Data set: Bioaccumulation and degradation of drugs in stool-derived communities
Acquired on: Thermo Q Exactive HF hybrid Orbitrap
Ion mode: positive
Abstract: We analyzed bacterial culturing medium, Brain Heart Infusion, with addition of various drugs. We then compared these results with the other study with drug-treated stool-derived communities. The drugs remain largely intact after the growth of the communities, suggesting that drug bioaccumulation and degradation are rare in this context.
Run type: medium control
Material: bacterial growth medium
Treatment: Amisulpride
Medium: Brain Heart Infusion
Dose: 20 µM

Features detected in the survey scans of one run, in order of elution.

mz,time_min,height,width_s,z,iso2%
530.2952,2.70,7.6e5,2,-,-
418.2297,2.70,7.5e5,3,-,-
212.1031,2.70,7.4e5,8,-,-
391.2189,2.70,7.3e5,3,-,-
565.2616,2.70,7.2e5,3,-,-
377.2034,2.70,6.8e5,6,-,-
462.2568,2.70,6.2e5,2,-,-
199.1079,2.70,5.8e5,2,-,-
367.1978,2.70,5.6e5,2,-,-
67.2906,2.70,5.5e5,3,-,-
251.1140,2.70,5.5e5,4,-,-
485.2721,2.70,5.0e5,7,-,-
451.2659,2.70,4.7e5,6,-,-
273.1447,2.70,4.5e5,5,-,-
563.3034,2.70,4.3e5,3,-,-
239.1140,2.70,4.1e5,6,-,-
399.2240,2.70,3.6e5,2,-,-
315.1664,2.71,4.0e6,2,1,-
755.3940,2.71,3.8e6,2,1,-
214.1187,2.71,2.2e6,2,-,-
278.1167,2.71,1.8e6,2,-,-
362.1923,2.71,1.7e6,4,-,-
635.2843,2.71,1.0e6,4,1,-
419.2141,2.71,9.1e5,6,-,-
244.1657,2.71,8.8e5,2,-,-
460.2402,2.71,7.4e5,4,-,-
385.2082,2.71,6.9e5,2,-,-
671.3511,2.71,6.9e5,2,1,-
508.2393,2.71,6.8e5,3,-,-
665.3139,2.71,6.5e5,2,-,-
206.1024,2.71,5.7e5,3,-,-
478.2512,2.71,5.4e5,4,-,-
360.1878,2.71,5.1e5,5,-,-
458.3091,2.71,4.8e5,10,-,-
448.2401,2.71,4.8e5,2,-,-
577.8362,2.71,4.6e5,2,-,-
606.2983,2.71,4.5e5,2,-,-
493.2509,2.71,4.2e5,3,-,-
337.1998,2.71,4.1e5,2,-,-
130.0631,2.71,3.9e5,2,-,-
614.8401,2.71,3.8e5,2,-,-
775.3989,2.71,3.7e5,2,-,-
276.1462,2.71,3.4e5,2,-,-
336.1796,2.71,3.4e5,2,-,-
61.7820,2.71,3.4e5,4,-,-
466.2276,2.72,4.1e6,3,1,-
343.1979,2.72,2.6e6,12,1,-
333.1768,2.72,1.6e6,5,-,-
311.1239,2.72,1.6e6,2,-,-
381.1873,2.72,1.5e6,4,-,-
288.1556,2.72,1.4e6,2,-,-
373.2559,2.72,1.1e6,2,-,-
646.3413,2.72,1.1e6,2,-,-
506.2344,2.72,1.0e6,3,-,-
545.2363,2.72,9.6e5,2,-,-
260.1242,2.72,8.5e5,2,-,-
529.2983,2.72,7.7e5,3,-,-
419.2432,2.72,7.0e5,4,-,-
158.1177,2.72,6.7e5,13,-,-
259.1408,2.72,5.8e5,2,-,-
432.2456,2.72,4.6e5,8,-,-
461.2242,2.72,4.6e5,3,-,-
330.1665,2.72,4.2e5,6,-,-
337.1495,2.72,3.7e5,2,-,-
494.2246,2.72,3.6e5,2,-,-
504.2663,2.72,3.5e5,3,-,-
319.1502,2.72,3.4e5,2,-,-
304.1505,2.72,4.2e6,3,1,-
348.1768,2.72,4.0e6,3,1,-
184.0718,2.72,2.9e6,2,-,-
456.3185,2.72,2.4e6,4,1,-
337.1608,2.72,1.4e6,2,-,-
421.2560,2.72,9.6e5,2,-,-
327.1664,2.72,9.4e5,6,-,-
513.3401,2.72,9.0e5,2,-,-
297.1083,2.72,8.6e5,1,-,-
296.1245,2.72,7.2e5,2,-,-
413.2027,2.72,7.1e5,2,-,-
879.4572,2.72,6.7e5,2,-,-
892.4468,2.72,6.7e5,3,2,-
272.1243,2.72,6.4e5,2,-,-
404.2142,2.72,6.0e5,4,-,-
277.1591,2.72,5.7e5,2,-,-
438.2351,2.72,5.1e5,3,-,-
393.1784,2.72,4.9e5,2,-,-
143.0816,2.72,4.3e5,2,-,-
98.0604,2.72,3.9e5,4,-,-
111.0598,2.72,3.5e5,2,-,-
430.2299,2.73,4.3e6,3,1,-
244.6472,2.73,2.7e6,2,2,-
571.3091,2.73,2.2e6,2,1,-
95.0608,2.73,2.1e6,2,-,-
134.0813,2.73,2.1e6,2,-,-
301.1507,2.73,2.0e6,3,-,-
450.2561,2.73,1.9e6,2,-,-
488.2879,2.73,1.8e6,2,-,-
422.2136,2.73,1.6e6,3,1,-
162.0762,2.73,1.5e6,3,-,-
359.1927,2.73,1.2e6,3,-,-
284.1972,2.73,8.5e5,2,-,-
472.2397,2.73,7.2e5,8,-,-
152.0569,2.73,6.5e5,2,-,-
409.2195,2.73,6.2e5,2,-,-
609.2285,2.73,5.9e5,2,-,-
835.4186,2.73,5.6e5,2,-,-
274.1519,2.73,4.9e5,7,-,-
188.0918,2.73,4.8e5,2,-,-
278.1240,2.73,4.0e5,3,-,-
390.1871,2.74,3.4e6,3,1,-
528.2664,2.74,2.2e6,2,1,-
431.2139,2.74,1.8e6,4,-,-
662.3262,2.74,1.7e6,3,1,-
458.2249,2.74,1.3e6,3,-,-
559.3277,2.74,1.1e6,4,-,-
868.4048,2.74,9.4e5,2,-,-
393.2501,2.74,8.1e5,4,-,-
471.2565,2.74,7.6e5,5,-,-
385.2560,2.74,7.6e5,6,-,-
282.1816,2.74,6.8e5,2,-,-
472.2041,2.74,6.5e5,2,-,-
79.0217,2.74,4.5e6,8,-,-
357.1770,2.74,3.4e6,2,1,-
376.1719,2.74,2.8e6,5,1,-
91.5522,2.74,2.3e6,2,-,-
110.0716,2.74,1.9e6,3,-,-
157.0973,2.74,1.8e6,2,-,-
91.5540,2.74,1.6e6,2,-,-
212.1759,2.74,1.5e6,3,-,-
251.1504,2.74,1.5e6,3,-,-
416.2868,2.74,1.4e6,5,-,-
516.2669,2.74,1.2e6,2,-,-
391.2349,2.74,8.9e5,8,-,-
515.2834,2.74,8.1e5,6,-,-
338.1352,2.74,6.9e5,2,-,-
387.1514,2.74,6.8e5,2,-,-
235.1190,2.74,6.0e5,5,-,-
280.1677,2.74,5.9e5,3,-,-
224.1129,2.74,5.2e5,4,-,-
223.1555,2.74,5.0e5,3,-,-
377.2219,2.74,4.6e5,2,-,-
447.2087,2.74,4.5e5,7,-,-
540.3179,2.74,4.4e5,5,-,-
91.8031,2.74,3.8e5,2,-,-
123.0555,2.74,3.8e5,16,-,-
310.1400,2.75,3.0e6,2,-,-
595.3206,2.75,1.8e6,2,1,-
316.1505,2.75,1.4e6,3,-,-
275.1352,2.75,1.3e6,2,-,-
129.1024,2.75,1.3e6,2,-,-
478.2305,2.75,1.2e6,2,-,-
375.2391,2.75,1.1e6,2,-,-
284.1221,2.75,9.8e5,2,-,-
64.7019,2.75,8.8e5,2,-,-
322.1434,2.75,7.3e5,2,-,-
279.1454,2.75,6.7e5,4,-,-
474.3288,2.75,6.5e5,2,-,-
295.2495,2.75,6.0e5,2,-,-
386.2035,2.75,5.7e5,4,-,-
638.4235,2.75,5.6e5,5,-,-
388.1956,2.75,5.4e5,2,-,-
166.0619,2.75,5.0e5,4,-,-
288.1666,2.75,4.8e5,4,-,-
145.5788,2.75,3.8e5,2,-,-
476.2624,2.75,3.6e5,3,-,-
302.1456,2.75,3.5e5,3,-,-
234.1239,2.75,3.5e5,2,-,-
359.2655,2.76,4.1e6,4,1,-
573.3149,2.76,2.3e6,2,1,-
231.1108,2.76,1.9e6,2,-,-
263.1141,2.76,1.6e6,2,-,-
543.2772,2.76,1.5e6,2,1,-
361.2084,2.76,1.3e6,5,-,-
459.2203,2.76,1.3e6,2,-,-
179.1285,2.76,1.1e6,4,-,-
659.3367,2.76,9.9e5,2,-,-
562.2724,2.76,8.8e5,2,-,-
328.1979,2.76,8.3e5,2,-,-
218.1137,2.76,8.2e5,3,-,-
674.3000,2.76,6.3e5,2,-,-
265.1298,2.76,6.1e5,2,-,-
326.1349,2.76,5.3e5,2,-,-
242.1250,2.76,5.3e5,2,-,-
227.1392,2.76,5.2e5,4,-,-
661.2866,2.76,4.2e5,2,-,-
264.1014,2.76,3.9e5,2,-,-
611.3158,2.76,3.4e5,2,-,-
374.6889,2.76,4.5e6,2,2,-
336.2283,2.76,3.9e6,2,1,-
142.0976,2.76,3.8e6,2,-,-
437.2511,2.76,3.4e6,5,1,-
345.2499,2.76,2.8e6,2,1,-
360.1502,2.76,2.7e6,2,-,-
422.2497,2.76,2.0e6,2,-,-
357.2499,2.76,2.0e6,4,1,-
557.3664,2.76,1.5e6,3,1,-
687.3336,2.76,1.5e6,2,2,-
254.6480,2.76,9.3e5,2,-,-
193.1317,2.76,9.0e5,3,-,-
258.1553,2.76,7.4e5,3,-,-
363.1874,2.76,5.1e5,2,-,-
